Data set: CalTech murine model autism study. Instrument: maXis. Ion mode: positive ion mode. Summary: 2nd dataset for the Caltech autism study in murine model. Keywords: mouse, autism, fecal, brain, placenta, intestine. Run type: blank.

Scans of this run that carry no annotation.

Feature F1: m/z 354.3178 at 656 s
75.0258 9%
84.0840 6%
95.0157 14%
99.0636 7%
131.0869 7%
151.0175 7%
161.1020 6%
164.1498 6%
184.0737 100%
234.1825 21%
239.1959 6%
239.2401 9%
264.2693 40%
265.2720 8%
266.2693 5%
313.2943 21%
315.2527 6%
322.7624 7%
331.2636 10%
331.3030 69%
333.8184 6%
334.3167 6%
343.2797 11%
343.7901 6%
344.7944 16%
349.3188 22%
350.3177 6%
354.3149 100%

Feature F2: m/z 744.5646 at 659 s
125.0004 8%
184.0736 100%
185.0802 3%
186.0777 2%
313.2771 4%
601.5190 16%
602.5244 4%
603.5341 3%
742.5436 11%
744.5637 21%

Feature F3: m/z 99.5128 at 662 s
88.0061 22%
97.0101 100%
98.0055 40%

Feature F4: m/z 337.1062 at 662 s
81.0688 17%
150.0657 16%
160.9997 7%
164.9944 10%
167.2107 11%
191.0544 11%
203.8810 9%
221.1551 12%
246.8227 9%
249.9816 8%
265.1451 9%
275.7910 8%
277.1442 11%
291.8896 12%
304.2992 7%
319.2943 8%
335.1472 7%
335.2944 9%
337.1089 100%

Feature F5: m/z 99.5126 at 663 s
88.0230 21%
97.0100 100%
98.0073 12%
99.5126 31%

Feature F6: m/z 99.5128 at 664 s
76.5189 20%
88.5030 19%
97.0098 100%
97.5084 18%
98.0084 16%
99.5107 49%

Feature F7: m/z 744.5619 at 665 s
81.0678 2%
123.1184 3%
124.9992 6%
184.0737 100%
185.0766 7%
191.1888 2%
267.2545 2%
314.2827 2%
332.2968 2%
339.2920 2%
575.4918 2%
577.5251 3%
601.5297 20%
602.5200 8%
603.5281 5%
741.5565 2%
742.5417 12%
742.6019 3%
744.5622 29%

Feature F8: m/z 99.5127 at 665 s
84.9438 11%
97.0103 100%
98.0045 7%

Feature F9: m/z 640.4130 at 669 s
87.0437 11%
99.0839 2%
160.9839 2%
184.8956 2%
258.1656 5%
266.1160 2%
266.1493 3%
348.1430 2%
353.2043 2%
360.1331 2%
365.1445 2%
417.2505 2%
419.2482 2%
429.4286 2%
471.7298 2%
533.3345 3%
566.8716 2%
596.2139 2%
600.6779 2%
602.3139 2%
621.0107 2%
636.9373 2%
637.9244 15%
638.3976 3%
638.4293 3%
638.6389 2%
638.9077 4%
640.4090 100%

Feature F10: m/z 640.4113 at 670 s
87.0447 10%
178.0499 3%
198.0888 3%
200.1232 6%
201.1129 3%
222.1628 4%
251.0479 3%
256.7102 3%
282.2825 3%
284.1584 4%
287.1793 3%
304.2771 3%
328.1483 2%
343.8738 4%
357.1057 2%
374.2553 3%
417.2496 4%
507.8055 3%
577.0298 3%
600.4987 4%
612.0012 4%
633.5422 6%
637.4313 3%
637.8228 3%
637.9299 28%
638.4356 9%
640.4114 100%

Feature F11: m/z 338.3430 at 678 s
95.0875 9%
100.0728 6%
107.0721 9%
121.1021 6%
135.1131 8%
137.1371 8%
142.1095 7%
177.1606 7%
183.0313 6%
186.1913 9%
187.9927 5%
212.1960 8%
226.2186 7%
233.2254 8%
254.2483 7%
255.2499 7%
303.0624 10%
303.3029 6%
321.3170 12%
322.3309 6%
336.8113 9%
338.3456 100%

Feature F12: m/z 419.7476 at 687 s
87.0963 31%
122.1100 34%
131.0320 28%
163.0150 60%
166.0660 31%
168.9763 28%
178.9846 29%
183.0115 28%
184.0723 100%
184.9897 35%
193.0030 65%
201.0076 54%
203.0250 39%
211.0316 33%
211.0605 32%
214.0204 31%
228.0994 29%
233.0846 30%
237.0378 44%
240.9829 45%
251.0546 46%
292.1273 47%
304.1581 29%
320.1970 38%
358.1732 87%
359.1744 31%
361.1714 48%
362.1772 30%

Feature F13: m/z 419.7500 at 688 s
86.0974 44%
144.9782 13%
155.0032 20%
156.9944 14%
163.0152 42%
166.9959 17%
174.9875 14%
177.0000 15%
180.9578 13%
184.0716 47%
191.0009 21%
193.0578 12%
199.0280 14%
199.0679 13%
211.0291 14%
227.0290 16%
229.0383 30%
251.0505 18%
297.1285 12%
340.2262 12%
351.1852 13%
358.1756 28%
359.1583 16%
361.1692 100%
362.1738 20%
363.1593 20%
370.2054 12%
381.7309 12%

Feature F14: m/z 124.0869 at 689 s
100.9519 7%
124.0867 100%

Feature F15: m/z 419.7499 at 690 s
86.0990 22%
140.9894 38%
147.0002 22%
152.9846 25%
163.0171 41%
166.0644 21%
167.0187 25%
169.0126 21%
175.0028 22%
176.9988 39%
183.0299 24%
184.0705 100%
185.0097 20%
186.9912 26%
191.0043 44%
192.0076 21%
193.0104 32%
204.9960 26%
217.0311 30%
225.0207 22%
225.0409 24%
314.0358 25%
321.1478 23%
333.1702 29%
359.1418 24%
361.1821 66%
363.1646 31%
419.7459 41%

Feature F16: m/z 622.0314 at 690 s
87.0452 5%
118.0938 4%
164.9579 4%
177.0794 4%
177.1173 6%
179.0364 5%
184.0740 5%
204.9754 4%
210.9200 6%
228.9173 4%
228.9709 6%
252.9268 5%
290.9294 4%
335.2164 4%
353.9534 5%
371.2507 6%
373.9638 4%
416.9564 7%
419.2346 6%
434.0104 5%
477.9972 5%
539.9563 5%
540.0009 12%
618.4245 10%
618.8351 4%
619.3742 24%
620.3524 4%
622.0316 100%

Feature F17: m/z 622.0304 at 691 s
87.0438 7%
166.0980 6%
189.0771 5%
233.1736 13%
287.9515 8%
289.9519 6%
329.9599 10%
331.9459 6%
350.2404 6%
351.9682 6%
353.9438 6%
364.2288 7%
393.9643 9%
396.9496 6%
412.9691 7%
477.9848 10%
479.0156 7%
504.5488 6%
527.3495 6%
540.0030 15%
558.0230 9%
600.0234 6%
603.4053 6%
619.2751 9%
619.3774 31%
620.2796 6%
620.3740 15%
622.0346 100%

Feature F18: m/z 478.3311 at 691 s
89.0573 12%
102.0907 12%
133.1037 13%
171.0166 10%
189.0053 10%
221.1311 7%
271.8555 10%
279.9448 11%
330.0917 15%
343.2161 13%
347.0264 9%
374.7639 9%
375.4370 6%
375.9409 13%
377.2749 6%
393.9478 15%
419.2538 25%
420.2430 9%
449.7057 15%
458.0582 11%
475.3164 8%
475.4172 15%
478.3379 100%

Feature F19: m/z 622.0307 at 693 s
165.9799 7%
167.9451 7%
168.0802 6%
180.9752 5%
183.0617 5%
212.9163 5%
222.1165 5%
226.9816 5%
227.9347 11%
228.9111 7%
289.9477 8%
290.9329 8%
309.9431 5%
351.9573 6%
393.9615 8%
413.9854 8%
416.2372 5%
435.9828 5%
475.9583 6%
519.9986 7%
540.0048 7%
541.0076 5%
602.0164 5%
617.0026 5%
619.3390 7%
619.3815 17%
620.3542 11%
622.0333 100%

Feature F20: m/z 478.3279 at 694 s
99.1144 53%
107.0799 87%
124.9950 84%
128.9542 50%
133.9760 58%
142.9915 53%
171.0135 53%
177.1120 58%
181.0054 47%
184.0773 74%
233.0799 66%
241.1003 100%
242.9956 92%
313.1711 39%
333.0901 32%
359.9463 47%
371.0547 55%
371.2026 82%
377.9121 45%
397.7445 47%
419.2682 76%
438.2022 39%
450.2081 61%
450.3065 53%
471.0825 55%
476.3032 58%

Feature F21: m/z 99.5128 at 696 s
88.0044 57%
92.9505 67%
96.0096 73%
97.0071 100%

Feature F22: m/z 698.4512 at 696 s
81.0318 2%
87.0437 12%
140.0693 2%
145.0867 2%
184.0728 32%
200.1218 2%
241.1165 2%
264.2752 2%
283.1513 2%
399.2339 2%
470.3211 3%
489.3107 3%
597.6088 2%
618.3240 3%
646.9291 2%
647.4474 3%
649.4495 2%
675.4667 3%
688.4598 2%
695.9692 24%
696.4039 3%
696.4686 20%
698.4517 100%

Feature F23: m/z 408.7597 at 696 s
86.0912 17%
110.9786 17%
153.0212 14%
158.9831 18%
159.0148 15%
160.9912 17%
163.0158 57%
174.9879 31%
177.1688 17%
184.0726 100%
185.0128 41%
189.0089 31%
197.0569 16%
201.0203 15%
232.0547 15%
239.0661 22%
264.2636 19%
309.1377 17%
311.1903 33%
339.1805 19%
354.1940 25%
357.1857 29%
359.1905 24%
359.2202 19%
385.7454 18%
396.2656 19%
398.3444 25%
407.1776 16%

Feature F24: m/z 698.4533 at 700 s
87.0427 18%
184.0352 2%
184.0741 19%
203.1268 4%
229.1485 5%
258.1627 3%
271.1563 2%
287.1852 5%
292.3044 3%
316.7156 2%
355.2404 2%
356.2645 3%
417.2401 2%
539.3402 2%
610.2203 2%
670.8763 2%
675.4598 3%
675.9598 6%
695.9716 25%
696.3966 2%
696.4742 10%
698.4521 100%

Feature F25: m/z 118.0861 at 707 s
112.9536 7%
118.0861 100%

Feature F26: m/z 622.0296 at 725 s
99.0786 5%
168.9798 3%
183.9568 3%
194.9211 4%
206.9740 3%
233.1740 5%
245.9389 3%
246.9224 3%
247.9251 3%
264.2983 3%
289.9186 3%
292.9135 3%
293.0743 4%
309.9602 4%
311.1293 4%
327.3393 4%
331.9550 3%
371.9681 3%
412.0852 3%
413.9770 7%
475.9930 3%
540.0109 13%
575.9858 3%
619.2718 3%
619.3732 19%
620.3271 3%
620.3812 8%
622.0350 100%

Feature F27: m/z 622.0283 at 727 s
203.9815 2%
216.8620 3%
229.9221 3%
242.2863 3%
245.0036 2%
245.9199 2%
251.1740 2%
261.9556 3%
269.9290 2%
287.9479 2%
294.1060 3%
307.9107 2%
309.9579 3%
311.9409 3%
329.9670 2%
330.9544 3%
341.2976 2%
371.9661 3%
391.9831 3%
413.9878 2%
415.9702 3%
457.9506 2%
499.6664 3%
614.3333 3%
619.3634 19%
619.4552 4%
620.3693 10%
622.0295 100%

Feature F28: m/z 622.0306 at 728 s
95.0895 4%
114.1457 4%
117.0929 4%
127.9906 4%
175.1328 6%
184.9680 4%
186.9635 5%
242.9332 4%
245.9440 5%
245.9983 4%
273.0227 4%
287.9485 7%
336.9655 5%
398.9484 5%
406.0653 4%
413.9790 6%
441.9783 4%
455.9808 4%
456.9750 5%
540.0085 5%
552.3892 4%
571.6690 5%
618.4111 4%
618.9318 4%
619.2918 7%
619.3723 27%
620.3766 8%
622.0305 100%

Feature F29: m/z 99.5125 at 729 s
88.0027 22%
89.0019 21%
96.3459 21%
97.0096 92%
99.5121 100%

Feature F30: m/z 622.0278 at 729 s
99.0845 4%
175.1283 4%
241.9437 4%
243.9421 4%
245.9380 6%
246.9035 4%
266.2766 5%
267.9443 4%
274.9510 4%
311.9357 4%
313.9467 4%
341.1799 4%
351.9691 6%
353.9354 4%
373.9846 4%
393.9781 4%
413.9548 5%
451.0438 4%
527.3598 4%
540.0017 7%
540.3469 6%
573.3608 4%
618.3984 4%
619.2075 5%
619.3788 23%
620.3665 11%
620.4139 4%
622.0289 100%

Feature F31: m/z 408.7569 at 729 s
86.0966 100%
125.0004 75%
142.9984 36%
144.9955 56%
163.0197 86%
169.0328 42%
184.0746 47%
189.0032 78%
197.0573 36%
199.0049 47%
199.0616 38%
203.0188 38%
211.0861 37%
219.0667 37%
227.0394 42%
271.9722 49%
316.2091 37%
337.1703 67%
339.1653 55%
339.2024 45%
352.1791 44%
354.1933 42%
357.1996 100%
359.1958 47%
361.3236 42%
367.1977 43%
398.3532 48%
406.2121 41%

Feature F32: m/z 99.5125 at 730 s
87.0042 39%
97.0098 100%
98.0078 25%

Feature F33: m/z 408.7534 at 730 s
86.0931 39%
90.0562 23%
125.0029 21%
153.9936 23%
154.0190 37%
155.8150 18%
157.0172 29%
174.9888 33%
184.0709 37%
189.0076 21%
190.0129 21%
195.0293 22%
203.0265 43%
208.0830 24%
218.0568 27%
227.0490 20%
239.0323 18%
239.0661 20%
239.2465 21%
241.0702 33%
248.0944 20%
264.2722 39%
293.9714 18%
335.1548 28%
337.1693 100%
339.1630 46%
357.1943 24%
408.7473 21%

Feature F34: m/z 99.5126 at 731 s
79.0540 36%
97.0094 100%
98.0100 18%

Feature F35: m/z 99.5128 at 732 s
74.9357 34%
88.0064 100%
97.0084 78%
98.0106 30%

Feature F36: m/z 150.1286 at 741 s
90.9799 25%
110.0835 9%
133.0781 10%
135.0942 5%
150.1275 100%

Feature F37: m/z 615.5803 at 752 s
178.1181 2%
186.1343 2%
210.0787 2%
241.0165 1%
243.1027 2%
317.9693 1%
347.0329 1%
365.0815 1%
380.9043 1%
399.7130 2%
439.1731 1%
471.8285 1%
526.1550 2%
545.3432 1%
559.4993 1%
570.2298 3%
572.5836 1%
573.3632 3%
606.9038 1%
611.8913 2%
611.9261 2%
612.0744 1%
612.2915 1%
612.3575 2%
612.3948 1%
612.9061 1%
613.0645 2%
615.5820 100%

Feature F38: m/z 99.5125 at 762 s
88.0051 13%
97.0100 100%
98.0104 18%

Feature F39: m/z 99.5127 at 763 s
74.9361 16%
88.0067 32%
97.0101 100%

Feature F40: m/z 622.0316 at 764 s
117.0890 5%
202.9803 5%
212.9143 5%
229.9250 5%
244.9265 4%
247.9338 5%
282.2774 4%
305.2099 5%
310.3024 4%
329.9623 4%
337.1727 5%
352.9415 4%
393.9791 8%
465.0459 5%
496.0123 4%
515.2129 4%
533.8344 5%
540.0081 7%
548.5279 4%
558.0200 8%
573.3627 11%
574.3565 4%
575.3425 4%
579.0045 4%
618.5876 7%
619.3700 51%
620.3809 25%
622.0287 100%

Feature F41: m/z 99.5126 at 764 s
76.9302 15%
88.0032 90%
94.9438 16%
97.0105 100%
98.0081 35%

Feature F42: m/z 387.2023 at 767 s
133.1006 8%
154.9859 4%
167.0353 9%
178.1607 6%
191.0565 4%
314.0335 4%
327.8107 6%
341.2059 4%
353.2739 9%
355.8066 6%
385.1892 4%
385.2563 31%
387.1977 100%

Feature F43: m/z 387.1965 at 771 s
100.9668 7%
124.9346 7%
144.9796 5%
184.8928 6%
185.8863 10%
216.0192 8%
267.1507 6%
269.8217 6%
299.1822 5%
338.8722 11%
339.1873 5%
339.3511 21%
341.1869 11%
342.2006 16%
343.2724 7%
346.9982 5%
363.8247 5%
379.8416 6%
385.2559 29%
387.2005 100%

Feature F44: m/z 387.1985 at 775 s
119.9754 7%
143.9536 5%
169.0137 5%
174.9214 5%
215.1429 6%
269.8534 8%
284.7789 9%
317.1511 6%
329.1525 6%
339.3380 13%
341.1992 11%
342.1583 6%
344.1444 8%
348.2404 4%
371.1328 5%
379.8358 6%
385.0229 5%
385.0984 4%
385.2574 58%
385.3534 9%
387.1989 100%

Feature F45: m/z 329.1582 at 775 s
117.9601 12%
118.9634 9%
149.0584 13%
161.0086 10%
184.1679 11%
188.9152 7%
191.0040 6%
212.8805 7%
228.8975 8%
234.0901 9%
235.8710 8%
235.8842 9%
238.1475 10%
240.8792 8%
244.8826 11%
245.8986 12%
247.1288 7%
248.8898 11%
253.9074 18%
259.1369 9%
263.8894 44%
265.8900 7%
266.8807 7%
281.9028 25%
282.0581 7%
283.1578 9%
327.1245 7%
329.1573 100%

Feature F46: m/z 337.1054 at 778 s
153.1303 7%
189.0016 7%
228.0420 8%
278.9988 7%
279.1227 5%
331.9638 8%
335.1949 5%
335.2463 12%
337.1074 100%

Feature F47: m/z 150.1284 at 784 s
110.0837 8%
118.9692 7%
123.0942 12%
134.0986 7%
135.1056 13%
150.1280 100%

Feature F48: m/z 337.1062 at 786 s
89.0597 8%
99.0801 11%
167.0357 9%
193.1046 7%
211.0811 12%
212.2016 8%
217.0839 9%
282.2771 8%
306.2124 8%
308.9095 5%
319.2826 9%
320.1989 8%
329.9536 8%
335.2225 21%
337.1068 100%

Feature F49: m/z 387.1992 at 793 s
190.8987 4%
217.9457 7%
220.8590 4%
249.0827 6%
276.8285 4%
284.8163 6%
304.9958 5%
333.8214 5%
339.3449 10%
341.1908 22%
344.8823 5%
349.2828 5%
361.8060 6%
368.2731 8%
370.2775 6%
373.8577 4%
384.2996 4%
385.2565 52%
387.1979 100%

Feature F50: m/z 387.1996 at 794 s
80.9445 5%
125.1317 6%
146.0275 7%
184.8882 6%
187.0256 4%
216.9216 9%
222.0505 6%
252.9942 3%
264.2727 4%
283.1486 3%
312.0334 5%
322.7878 4%
341.1706 6%
341.1994 19%
347.8306 5%
365.1659 11%
365.9668 4%
385.2574 51%
385.2943 12%
387.2006 100%

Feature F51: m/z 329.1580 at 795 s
116.9727 8%
117.9609 9%
162.9015 7%
191.9044 7%
204.8644 8%
207.1187 7%
210.8853 10%
222.8641 9%
227.0610 7%
230.8852 18%
233.8240 9%
236.8964 7%
238.8830 7%
240.8747 22%
242.8671 9%
245.8822 8%
263.8919 29%
267.8875 10%
271.0977 8%
280.9067 11%
281.1432 15%
281.8983 15%
283.8943 15%
286.9062 24%
286.9732 8%
310.3121 7%
324.1379 7%
329.1558 100%
